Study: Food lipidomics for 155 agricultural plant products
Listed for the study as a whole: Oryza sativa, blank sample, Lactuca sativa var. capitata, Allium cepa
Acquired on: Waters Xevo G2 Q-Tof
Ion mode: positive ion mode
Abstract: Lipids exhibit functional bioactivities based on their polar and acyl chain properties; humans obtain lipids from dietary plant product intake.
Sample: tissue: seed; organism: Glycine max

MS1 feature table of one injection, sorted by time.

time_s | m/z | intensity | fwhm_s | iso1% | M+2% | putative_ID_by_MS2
15 | 455.0727 | 2.6e4 | 5 | - | - |
16 | 104.1074 | 1.5e5 | 5 | 7 | - |
17 | 136.0614 | 7.5e3 | 7 | - | - |
17 | 195.1230 | 6.7e3 | 5 | - | - |
17 | 130.1589 | 4.7e3 | 7 | - | - |
17 | 170.0812 | 4.3e3 | 7 | - | - |
19 | 293.0203 | 3.4e4 | 5 | 16 | 12 |
19 | 417.1164 | 8.5e3 | 8 | 22 | 7 |
20 | 197.1183 | 4.2e3 | 7 | 12 | - |
21 | 255.0654 | 1.2e5 | 7 | 17 | - |
21 | 285.0757 | 1.2e4 | 7 | 17 | - |
22 | 269.1742 | 3.8e3 | 7 | 30 | - |
23 | 271.0601 | 3.0e4 | 8 | 13 | - |
25 | 427.2621 | 4.3e3 | 5 | - | - |
25 | 346.2580 | 4.1e3 | 6 | - | - |
26 | 293.2106 | 7.4e3 | 7 | - | - |
27 | 348.2732 | 1.1e4 | 7 | - | - |
27 | 351.2137 | 9.0e3 | 8 | 20 | - |
27 | 275.2003 | 8.6e3 | 8 | 24 | - |
27 | 295.2267 | 6.0e3 | 8 | - | - |
28 | 356.2795 | 7.5e3 | 6 | - | - |
28 | 213.1492 | 5.8e3 | 9 | - | - |
29 | 195.1382 | 8.1e3 | 9 | 17 | - |
29 | 353.2291 | 7.3e3 | 8 | - | - |
32 | 369.2631 | 6.1e3 | 8 | 28 | 4 |
32 | 409.2554 | 4.8e3 | 7 | - | - |
38 | 358.2948 | 4.3e3 | 10 | 30 | - |
46 | 313.2374 | 3.2e4 | 9 | 25 | 2 |
46 | 335.2190 | 2.3e4 | 9 | 20 | 4 |
46 | 295.2270 | 1.9e4 | 9 | 21 | - |
46 | 277.2165 | 1.6e4 | 9 | 23 | - |
61 | 315.2525 | 2.6e4 | 9 | 16 | 3 |
61 | 337.2343 | 2.2e4 | 9 | 21 | - |
61 | 297.2421 | 2.0e4 | 8 | 21 | - |
61 | 279.2313 | 1.3e4 | 9 | 18 | - |
61 | 322.2731 | 9.2e3 | 9 | - | - |
62 | 332.2788 | 6.6e3 | 7 | 15 | - |
67 | 351.2527 | 4.2e3 | 8 | - | - |
70 | 353.2680 | 1.2e4 | 8 | 23 | - |
71 | 393.2602 | 4.3e3 | 7 | 27 | - |
73 | 277.2161 | 2.7e4 | 7 | 19 | - |
73 | 317.2079 | 4.1e3 | 6 | - | - |
78 | 267.1721 | 5.7e3 | 6 | 15 | - |
78 | 149.0246 | 8.7e3 | 6 | 8 | - |
78 | 205.0870 | 5.2e3 | 9 | - | - |
79 | 279.1597 | 1.3e4 | 7 | 15 | - |
80 | 281.2487 | 4.5e3 | 5 | - | - |
84 | 518.3222 | 1.6e4 | 6 | 25 | - | LPC 18:3, C26H48NO7P [M+H]+
86 | 353.2684 | 5.3e3 | 7 | - | - |
87 | 277.2159 | 4.2e4 | 7 | 21 | - |
88 | 317.2087 | 7.1e3 | 9 | 24 | - |
88 | 259.2042 | 3.8e3 | 7 | - | - |
90 | 279.2316 | 1.0e5 | 6 | 19 | 2 |
90 | 295.2267 | 2.6e4 | 9 | 23 | - |
90 | 319.2237 | 1.5e4 | 6 | 18 | - |
95 | 366.3352 | 1.6e4 | 4 | 25 | - |
98 | 263.2376 | 3.9e3 | 5 | - | - |
98 | 281.2475 | 9.0e3 | 4 | 22 | - |
101 | 520.3376 | 1.7e5 | 4 | 29 | 6 | LPC 18:2, C26H50NO7P [M+H]+
102 | 542.3193 | 3.9e3 | 4 | 36 | - |
107 | 279.2316 | 5.8e4 | 6 | 19 | - |
107 | 319.2236 | 1.1e4 | 6 | - | - |
107 | 342.3371 | 7.8e3 | 4 | - | - |
107 | 622.3788 | 6.8e3 | 10 | 30 | - |
107 | 171.1026 | 4.2e3 | 6 | - | - |
109 | 297.2425 | 6.8e4 | 7 | 18 | - |
109 | 314.2692 | 8.6e3 | 6 | 19 | - |
110 | 322.2734 | 6.3e4 | 5 | 22 | - |
112 | 504.3227 | 2.0e4 | 4 | 23 | - |
114 | 496.3382 | 1.2e5 | 4 | 28 | - | LPC 16:0, C24H50NO7P [M+H]+
117 | 454.2908 | 1.3e4 | 4 | 31 | 5 | LPE 16:0, C21H44NO7P [M+H]+
121 | 522.3536 | 3.1e4 | 5 | 34 | - | LPC 18:1, C26H52NO7P [M+H]+
123 | 353.2677 | 5.4e4 | 5 | 27 | - |
123 | 370.2942 | 5.2e4 | 5 | 23 | 3 |
123 | 375.2493 | 3.4e4 | 5 | - | - | C21H36NaO4+
123 | 261.2210 | 1.0e4 | 4 | - | - |
123 | 391.2240 | 6.0e3 | 6 | 28 | - |
123 | 335.2581 | 5.0e3 | 6 | - | - |
125 | 299.2584 | 7.5e3 | 9 | 27 | - |
126 | 281.2466 | 1.1e4 | 7 | 21 | - |
126 | 321.2398 | 6.5e3 | 4 | 18 | - |
126 | 299.2557 | 4.4e3 | 7 | - | - |
128 | 324.2887 | 2.8e5 | 4 | 24 | 3 |
128 | 346.2707 | 1.7e4 | 4 | - | - |
128 | 669.5546 | 3.7e3 | 4 | - | - |
130 | 255.2300 | 7.9e3 | 6 | - | - |
131 | 566.3799 | 3.4e5 | 5 | 34 | 7 |
131 | 588.3596 | 7.8e3 | 4 | 24 | - |
132 | 512.3326 | 1.0e4 | 4 | 18 | - |
132 | 383.3137 | 8.2e3 | 4 | - | - |
133 | 280.2628 | 1.9e4 | 6 | - | - |
139 | 300.2890 | 1.1e5 | 6 | - | - |
139 | 263.2363 | 4.1e4 | 6 | - | - |
139 | 322.2710 | 3.9e3 | 8 | - | - |
142 | 372.3095 | 1.3e5 | 6 | 25 | 3 | C21H42NO4+
142 | 355.2831 | 9.9e4 | 6 | 24 | - | C21H39O4+
142 | 377.2646 | 6.7e4 | 6 | 24 | - |
142 | 337.2725 | 3.0e4 | 6 | 24 | - |
142 | 393.2393 | 1.0e4 | 8 | - | - |
145 | 524.3688 | 3.8e4 | 9 | 29 | 7 | LPC 18:0, C26H54NO7P [M+H]+
